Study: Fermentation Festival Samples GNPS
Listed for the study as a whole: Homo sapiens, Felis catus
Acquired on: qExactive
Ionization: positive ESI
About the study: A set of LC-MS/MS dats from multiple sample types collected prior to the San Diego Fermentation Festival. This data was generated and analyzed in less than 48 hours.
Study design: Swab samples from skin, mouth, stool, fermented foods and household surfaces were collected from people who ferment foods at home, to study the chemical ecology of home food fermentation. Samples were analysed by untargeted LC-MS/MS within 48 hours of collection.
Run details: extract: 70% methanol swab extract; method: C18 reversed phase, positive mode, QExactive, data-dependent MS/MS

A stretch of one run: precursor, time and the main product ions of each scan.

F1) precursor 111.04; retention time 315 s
'111.0443','231'; '111.0553','61'; '111.0807','1000'; '111.0920','321'

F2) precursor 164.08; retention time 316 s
'105.0337','452'; '106.0370','1000'; '113.9638','28'; '140.9816','35'; '164.0785','561'

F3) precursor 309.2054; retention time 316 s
'107.0858','322'; '109.1014','266'; '125.0960','168'; '135.0804','223'; '147.1166','55';
'151.1115','184'; '153.0907','202'; '165.0908','1000'; '171.1016','279'; '175.1119','68';
'177.1273','165'; '179.1063','362'; '193.1220','306'; '205.1585','73'; '245.1896','445';
'263.2004','360'; '273.1849','138'; '291.1948','725'

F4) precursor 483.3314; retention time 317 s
'109.0650','393'; '109.1014','37'; '125.0963','81'; '163.0750','35'; '189.1118','59';
'277.2156','46'; '289.1785','23'; '303.1955','24'; '321.2415','47'; '383.2931','105';
'393.2773','54'; '401.3044','522'; '411.2880','228'; '419.3149','369'; '429.2990','1000';
'437.3032','42'; '447.3093','468'; '465.3192','87'

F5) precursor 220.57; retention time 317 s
'105.0337','1000'; '106.0372','37'; '179.0013','138'; '197.0118','672'; '205.1588','32';
'215.0223','250'

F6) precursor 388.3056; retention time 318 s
'102.0553','281'; '109.1013','50'; '114.0550','194'; '114.0910','67'; '118.0499','153';
'132.0653','52'; '132.1018','1000'; '150.1123','40'; '283.2625','792'; '294.2780','38';
'322.2732','60'; '323.2818','92'; '340.2837','274'; '347.1568','47'; '353.2918','172';
'358.2952','76'; '370.2941','156'; '388.3039','669'

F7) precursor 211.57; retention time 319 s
'105.0338','1000'; '106.0371','23'; '160.9905','24'; '179.0012','174'; '197.0119','750'

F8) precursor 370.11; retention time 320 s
'105.0337','1000'; '106.0372','32'; '130.9788','34'; '163.0751','547'; '164.0787','26';
'182.9733','25'; '235.0048','82'; '253.0152','132'; '278.2197','25'; '317.0107','25';
'352.2854','25'; '357.0409','70'

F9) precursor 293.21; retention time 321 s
'105.0702','101'; '107.0858','134'; '119.0855','94'; '125.0597','244'; '130.9792','113';
'133.1012','112'; '147.1167','84'; '149.0959','141'; '150.9841','149'; '151.1114','246';
'153.0542','95'; '163.1118','109'; '177.1275','87'; '212.9843','98'; '247.2052','293';
'253.0151','103'; '275.2003','248'; '293.2090','1000'

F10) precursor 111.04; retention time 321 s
'111.0442','413'; '111.0807','1000'; '111.0921','340'

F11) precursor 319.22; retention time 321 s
'105.0188','31'; '105.0336','24'; '107.0858','39'; '155.0703','30'; '197.0122','180';
'198.0148','124'; '215.0224','44'; '227.1623','28'; '255.1265','123'; '273.1358','92';
'301.2129','652'; '319.2230','1000'

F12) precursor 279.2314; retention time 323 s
'107.0858','187'; '109.1013','1000'; '119.0857','104'; '121.1011','259'; '123.1168','601';
'131.0854','203'; '135.1167','269'; '137.1323','388'; '145.1011','124'; '147.1165','108';
'149.1323','200'; '151.1476','146'; '159.1166','169'; '173.1323','324'; '187.1481','105';
'191.1421','111'; '209.1537','124'; '279.2312','355'

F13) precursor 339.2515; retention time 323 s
'107.0857','484'; '109.1013','548'; '111.0805','212'; '121.1012','632'; '123.1171','208';
'131.0851','209'; '133.1007','251'; '135.1166','321'; '149.1321','262'; '163.1477','199';
'167.1429','716'; '223.1689','197'; '265.2520','875'; '275.2361','211'; '293.2473','306';
'303.2309','302'; '321.2411','469'; '339.2499','1000'

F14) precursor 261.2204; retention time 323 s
'105.0702','122'; '107.0858','257'; '109.1014','140'; '121.1012','224'; '131.0853','277';
'133.1011','192'; '135.1169','256'; '145.1008','238'; '147.1170','170'; '149.0230','368';
'149.1326','251'; '159.1167','171'; '161.1321','310'; '163.1480','177'; '173.1324','281';
'187.1478','153'; '243.2104','1000'; '261.2208','898'

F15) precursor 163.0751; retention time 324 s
'105.0337','1000'; '139.9818','105'; '163.0751','409'

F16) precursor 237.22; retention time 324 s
'107.0858','334'; '109.1013','502'; '111.0808','171'; '111.1168','146'; '121.1012','730';
'123.1169','359'; '135.1167','834'; '137.1324','256'; '139.1114','103'; '149.1324','557';
'163.1477','347'; '173.1009','150'; '177.1639','158'; '182.1063','149'; '209.0922','112';
'219.0899','310'; '219.2104','1000'; '237.2209','996'

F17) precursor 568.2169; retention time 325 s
'105.0337','129'; '149.0596','1000'; '193.0857','131'

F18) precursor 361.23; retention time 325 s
'105.0337','509'; '106.0370','269'; '163.0751','1000'; '164.0785','964'

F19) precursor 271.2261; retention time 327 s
'107.0862','315'; '109.1013','954'; '111.1168','310'; '113.0963','766'; '119.0858','220';
'121.1013','343'; '123.1167','425'; '127.1116','1000'; '133.1009','438'; '135.1167','225';
'137.1324','191'; '147.1170','289'; '151.1481','178'; '161.1324','217'; '207.2105','185';
'217.1948','444'; '225.2205','184'; '235.2048','217'

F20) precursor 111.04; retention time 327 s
'102.4450','1000'

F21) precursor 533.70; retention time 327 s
'105.0338','1000'; '106.0371','76'; '163.0751','660'; '164.0785','77'; '197.0119','109';
'209.0642','39'; '215.0224','35'; '240.0901','32'; '295.0847','40'; '301.1085','70';
'341.0688','39'; '381.1002','277'; '382.1038','77'; '399.1109','154'; '400.1140','40';
'503.1368','650'; '504.1403','219'; '521.1474','40'

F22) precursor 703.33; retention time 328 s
'105.0337','265'; '106.0370','55'; '163.0751','1000'; '164.0785','309'; '261.0231','31'

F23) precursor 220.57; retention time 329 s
'105.0338','1000'; '163.0751','218'; '179.0012','56'; '197.0119','276'; '215.0223','95'

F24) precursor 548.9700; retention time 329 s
'105.0338','498'; '106.0368','116'; '113.0601','63'; '121.0648','20'; '149.0596','695';
'150.0629','242'; '163.0752','1000'; '164.0784','372'; '193.0857','73'; '194.0900','21';
'352.1454','25'; '506.4043','24'

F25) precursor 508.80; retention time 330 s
'105.0338','869'; '159.9171','32'; '163.0752','1000'; '167.2029','32'; '197.0118','72';
'381.0991','331'; '399.1120','200'; '403.0716','35'; '503.1353','718'

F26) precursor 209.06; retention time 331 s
'105.0338','1000'; '106.0372','22'; '107.0855','38'; '109.1015','83'; '111.0807','22';
'121.0649','22'; '121.1013','36'; '135.1167','39'; '149.0958','20'; '149.1326','27';
'163.0752','41'; '179.0009','134'; '191.1064','29'; '197.0118','657'

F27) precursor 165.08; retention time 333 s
'105.0338','726'; '105.0700','24'; '106.0371','761'; '107.0395','877'; '109.1014','31';
'119.0857','39'; '121.1013','26'; '141.9780','87'; '147.1168','84'; '165.0808','1000'

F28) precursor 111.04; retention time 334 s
'106.0147','1000'; '108.0405','941'

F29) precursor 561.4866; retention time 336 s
'109.1013','395'; '121.0648','164'; '121.1012','164'; '123.1168','216'; '133.0858','283';
'151.1479','130'; '165.1634','139'; '293.2469','207'; '307.2625','317'; '321.2782','202';
'391.3566','144'; '405.3719','272'; '419.3874','264'; '449.3622','130'; '463.3768','197';
'525.4664','158'; '543.4760','457'; '561.4866','1000'

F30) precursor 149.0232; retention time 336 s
'105.0338','138'; '111.0442','16'; '121.0285','168'; '149.0232','1000'

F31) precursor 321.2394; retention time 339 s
'123.0777','19'; '146.0402','17'; '167.8506','16'; '168.8373','18'; '238.9207','16';
'239.1307','26'; '257.1418','482'; '258.2440','16'; '275.1525','773'; '293.1625','35';
'298.1365','23'; '303.2296','108'; '321.2395','1000'

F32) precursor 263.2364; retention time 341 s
'105.0701','182'; '107.0857','176'; '109.1014','529'; '119.0857','227'; '121.1013','266';
'123.1168','318'; '133.1010','348'; '135.1168','210'; '137.1321','132'; '147.1165','248';
'149.1322','248'; '161.1323','273'; '163.1478','182'; '165.1635','161'; '175.1478','214';
'189.1636','128'; '245.2259','919'; '263.2365','1000'

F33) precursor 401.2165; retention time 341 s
'113.0234','24'; '123.0076','211'; '141.0180','792'; '159.0285','664'; '169.0128','823';
'187.0234','1000'; '197.0076','32'; '197.0804','40'; '215.0182','126'; '225.0755','42';
'243.0854','26'

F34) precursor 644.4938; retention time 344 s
'111.1169','53'; '113.1327','38'; '117.0911','118'; '127.1478','22'; '131.0701','51';
'133.0858','1000'; '169.1951','38'; '177.1119','205'

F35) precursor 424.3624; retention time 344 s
'111.1171','36'; '113.1328','24'; '117.0913','20'; '133.0858','1000'; '151.0963','79';
'169.1942','30'; '177.1118','169'; '195.1220','62'; '239.1483','240'; '407.3365','30'

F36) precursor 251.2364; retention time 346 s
'107.0858','57'; '109.1013','388'; '111.1170','20'; '121.1012','190'; '123.1168','66';
'135.1167','102'; '141.1273','117'; '149.1319','22'; '151.1479','114'; '169.1584','1000';
'183.1737','35'; '195.1739','24'; '233.2248','40'; '251.2364','448'

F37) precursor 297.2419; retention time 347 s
'107.0858','39'; '109.1013','93'; '121.1012','78'; '123.1168','46'; '135.1167','69';
'141.1271','69'; '149.1324','23'; '151.1481','21'; '153.1272','115'; '169.1222','25';
'169.1584','235'; '183.1377','1000'; '233.2259','39'; '251.2364','200'; '261.2204','32';
'279.2313','49'

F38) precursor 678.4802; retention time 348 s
'121.0648','349'; '131.0704','64'; '133.0858','1000'; '135.0803','97'; '147.0804','219';
'149.0959','147'; '163.1123','99'; '165.0910','239'; '177.1122','167'; '191.1060','50';
'209.1165','62'; '247.2051','565'; '273.2205','51'; '291.2313','489'; '351.1607','54';
'352.1686','45'; '369.1720','131'; '370.1746','138'

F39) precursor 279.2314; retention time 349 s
'107.0858','496'; '109.1013','432'; '111.0805','117'; '121.1012','468'; '123.1168','207';
'131.0855','103'; '135.1167','594'; '137.1326','124'; '149.0234','103'; '149.0957','151';
'149.1325','184'; '153.1272','1000'; '219.2100','112'; '233.2262','135'; '243.2105','96';
'251.2358','101'; '261.2210','175'; '279.2316','239'

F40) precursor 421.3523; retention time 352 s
'107.0706','30'; '111.1170','57'; '113.1327','31'; '117.0912','29'; '133.0858','1000';
'151.0961','51'; '177.1119','147'; '195.1230','52'; '239.1483','118'

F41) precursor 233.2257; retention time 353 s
'107.0857','221'; '109.1014','188'; '121.1013','1000'; '123.1168','71'; '135.1168','877';
'137.1328','85'; '149.1323','294'; '151.1479','148'; '163.1479','78'; '165.1631','50';
'177.1635','55'; '191.1795','75'; '233.2260','759'

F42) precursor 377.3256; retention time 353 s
'107.0705','77'; '111.1171','43'; '133.0858','1000'; '151.0965','168'; '177.1120','140';
'195.1225','398'; '354.2029','55'

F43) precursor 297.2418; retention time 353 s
'107.0858','556'; '109.1014','265'; '111.0805','59'; '121.1012','1000'; '123.1167','113';
'135.1167','736'; '137.1323','174'; '145.1008','68'; '147.1167','72'; '149.0959','58';
'149.1324','314'; '151.1481','125'; '163.1481','124'; '167.1427','374'; '177.1638','59';
'233.2261','604'; '243.2103','205'; '261.2211','158'

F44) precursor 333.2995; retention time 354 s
'107.0705','173'; '111.1172','46'; '113.1324','34'; '115.1575','28'; '133.0860','727';
'151.0964','1000'; '192.0645','25'; '232.7987','31'

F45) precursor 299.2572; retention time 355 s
'107.0856','279'; '109.1013','1000'; '111.1170','455'; '119.0855','190'; '121.1012','396';
'123.1169','587'; '133.1010','282'; '135.1168','336'; '137.1324','335'; '147.1168','275';
'149.1324','318'; '161.1320','257'; '163.1479','311'; '175.1474','245'; '189.1633','174';
'235.2414','185'; '245.2259','323'; '263.2361','261'

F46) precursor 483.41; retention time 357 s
'111.1166','36'; '113.1327','26'; '117.0911','33'; '127.1481','23'; '133.0858','1000';
'134.0891','266'; '177.1119','213'; '178.1154','71'; '195.1223','57'; '239.1486','21';
'240.1515','22'; '283.1741','62'; '284.1770','55'

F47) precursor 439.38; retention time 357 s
'102.0678','43'; '111.1168','27'; '117.0911','30'; '124.0805','33'; '133.0858','1000';
'134.0891','253'; '151.0963','61'; '152.1003','24'; '177.1120','162'; '178.1155','56';
'195.1224','43'; '239.1482','137'; '240.1520','122'; '422.3559','36'

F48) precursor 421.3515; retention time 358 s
'111.1174','60'; '133.0858','1000'; '151.0964','65'; '177.1123','115'; '195.1216','62';
'239.1481','102'

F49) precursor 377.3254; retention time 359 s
'107.0706','93'; '111.1170','62'; '133.0858','1000'; '151.0962','161'; '177.1118','119';
'195.1224','383'

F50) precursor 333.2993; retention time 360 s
'107.0704','157'; '111.1168','33'; '113.1324','26'; '133.0859','677'; '151.0962','1000'

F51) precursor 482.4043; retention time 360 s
'111.1170','47'; '113.1326','37'; '117.0911','34'; '125.1323','29'; '127.1480','20';
'133.0858','1000'; '177.1119','240'; '195.1225','57'; '239.1491','36'; '283.1742','104'

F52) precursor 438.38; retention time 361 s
'111.1169','33'; '113.1324','30'; '125.1323','21'; '133.0858','1000'; '151.0961','77';
'177.1119','158'; '195.1224','75'; '239.1485','229'

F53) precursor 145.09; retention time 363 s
'103.9557','162'; '119.0807','22'; '121.9662','1000'; '122.0192','302'

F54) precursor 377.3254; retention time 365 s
'107.0706','128'; '111.1170','40'; '133.0858','1000'; '151.0962','174'; '177.1119','127';
'195.1223','388'

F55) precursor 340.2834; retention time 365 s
'109.1013','97'; '111.1170','69'; '121.1012','49'; '123.1168','61'; '133.1009','53';
'137.0958','43'; '142.1588','138'; '147.1166','68'; '149.1323','52'; '161.1321','54';
'172.1328','67'; '175.1481','44'; '245.2256','128'; '263.2362','202'; '280.2628','333';
'298.2733','1000'; '322.2732','122'; '340.2835','950'

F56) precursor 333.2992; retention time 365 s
'107.0705','152'; '111.1173','21'; '133.0858','679'; '151.0962','1000'

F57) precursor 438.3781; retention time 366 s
'111.1170','31'; '113.1326','22'; '117.0910','24'; '127.1477','23'; '133.0858','1000';
'151.0961','82'; '177.1118','157'; '195.1223','67'; '239.1483','218'; '421.3505','22'

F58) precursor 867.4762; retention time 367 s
'179.0675','41'; '259.0336','76'; '315.0960','163'; '333.1065','49'; '343.1636','48';
'371.1585','58'; '389.1690','235'; '445.2317','1000'

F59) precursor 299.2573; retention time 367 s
'105.0701','355'; '107.0857','397'; '109.1013','991'; '111.1170','772'; '119.0856','526';
'121.1012','512'; '123.1168','666'; '133.1011','800'; '135.1167','425'; '137.1322','356';
'147.1166','678'; '149.1324','432'; '155.1428','439'; '161.1322','626'; '163.1480','413';
'175.1479','454'; '245.2259','1000'; '263.2365','472'

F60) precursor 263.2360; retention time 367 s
'105.0701','169'; '107.0857','236'; '109.1014','584'; '119.0856','227'; '121.1012','291';
'123.1168','328'; '133.1010','363'; '135.1167','246'; '137.1324','146'; '147.1166','315';
'149.1323','234'; '161.1323','304'; '163.1478','228'; '165.1635','195'; '175.1479','246';
'189.1635','167'; '245.2259','1000'; '263.2364','983'

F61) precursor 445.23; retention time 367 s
'135.1167','18'; '177.0286','72'; '179.0675','292'; '202.9710','15'; '231.0389','24';
'233.0912','17'; '259.0337','384'; '277.0439','29'; '287.1013','108'; '289.1169','25';
'315.0960','626'; '333.1068','205'; '343.1637','195'; '345.1788','51'; '371.1583','138';
'389.1692','567'; '427.3555','15'; '445.2322','1000'

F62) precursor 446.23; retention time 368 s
'177.0285','66'; '179.0675','192'; '180.0711','123'; '259.0337','261'; '260.0373','166';
'287.1014','43'; '288.1046','57'; '315.0960','252'; '316.0995','374'; '333.1066','90';
'334.1101','124'; '343.1646','47'; '344.1668','155'; '346.1829','34'; '372.1619','100';
'389.1688','121'; '390.1726','471'; '446.2355','1000'

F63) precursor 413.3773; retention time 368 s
'105.0701','209'; '109.1013','185'; '123.1168','128'; '133.1010','223'; '135.1166','162';
'145.1010','167'; '147.1165','212'; '149.1322','128'; '159.1165','525'; '161.1321','265';
'173.1322','259'; '187.1477','146'; '201.1634','193'; '213.1633','256'; '241.1945','143';
'255.2101','252'; '395.3665','1000'; '413.3774','292'

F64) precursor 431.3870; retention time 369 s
'105.0701','141'; '109.1014','143'; '123.1169','110'; '133.1010','160'; '135.1167','146';
'145.1010','137'; '147.1165','148'; '149.1323','118'; '159.1166','444'; '161.1323','167';
'173.1322','153'; '187.1479','164'; '201.1635','156'; '213.1634','189'; '241.1945','127';
'255.2100','146'; '395.3667','631'; '413.3771','1000'

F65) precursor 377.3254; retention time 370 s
'107.0705','106'; '133.0858','1000'; '151.0964','156'; '177.1117','114'; '195.1221','415';
'377.3217','34'

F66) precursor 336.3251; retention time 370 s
'100.0758','209'; '107.0857','282'; '109.1014','1000'; '111.1169','289'; '114.0914','271';
'119.0856','276'; '121.1012','517'; '123.1168','578'; '133.1010','391'; '135.1167','500';
'137.1322','290'; '147.1166','343'; '149.1325','279'; '161.1322','302'; '175.1480','255';
'301.2882','480'; '319.2991','756'; '336.3258','203'

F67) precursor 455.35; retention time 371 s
'109.1013','26'; '119.0856','39'; '133.0858','93'; '133.1008','41'; '135.1166','43';
'163.1479','43'; '175.1109','37'; '189.1634','282'; '207.1740','1000'; '215.1427','75';
'229.1582','635'; '231.1737','80'; '233.1531','378'; '243.1736','39'; '247.1687','265';
'419.3307','54'; '437.3405','519'; '455.3514','393'

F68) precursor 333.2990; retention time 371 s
'107.0704','163'; '133.0858','570'; '151.0963','1000'

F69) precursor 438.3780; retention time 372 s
'111.1170','22'; '117.0910','24'; '133.0858','1000'; '151.0962','82'; '177.1118','150';
'183.2105','27'; '195.1222','63'; '239.1484','212'

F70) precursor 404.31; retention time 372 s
'102.0679','216'; '109.1010','25'; '124.0807','83'; '129.0182','27'; '130.1743','21';
'131.0703','43'; '133.0858','1000'; '134.0890','30'; '140.0374','35'; '177.1120','213';
'186.2047','23'; '221.1389','29'

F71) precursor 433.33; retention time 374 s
'102.0677','147'; '105.0701','78'; '107.0856','125'; '109.1013','94'; '111.1171','72';
'121.1014','81'; '124.0808','67'; '133.0859','1000'; '135.1168','106'; '145.1010','65';
'147.1165','80'; '157.1014','69'; '159.1165','94'; '171.1164','64'; '173.1324','41';
'177.1120','222'; '379.3361','162'; '397.3480','130'

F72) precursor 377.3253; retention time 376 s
'107.0702','98'; '133.0858','1000'; '151.0961','163'; '160.2029','28'; '169.0263','27';
'177.1122','109'; '195.1227','367'; '196.9264','27'

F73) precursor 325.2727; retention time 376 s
'107.0858','121'; '109.1013','623'; '121.1012','162'; '123.1169','412'; '127.1119','58';
'133.1011','87'; '135.1167','157'; '137.1323','165'; '141.1274','64'; '147.1166','80';
'149.1322','114'; '151.1483','57'; '163.1485','72'; '183.1378','57'; '187.1481','64';
'289.2513','78'; '307.2630','276'; '325.2710','1000'

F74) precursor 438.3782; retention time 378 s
'133.0858','1000'; '151.0963','72'; '177.1119','125'; '195.1224','61'; '239.1484','216'
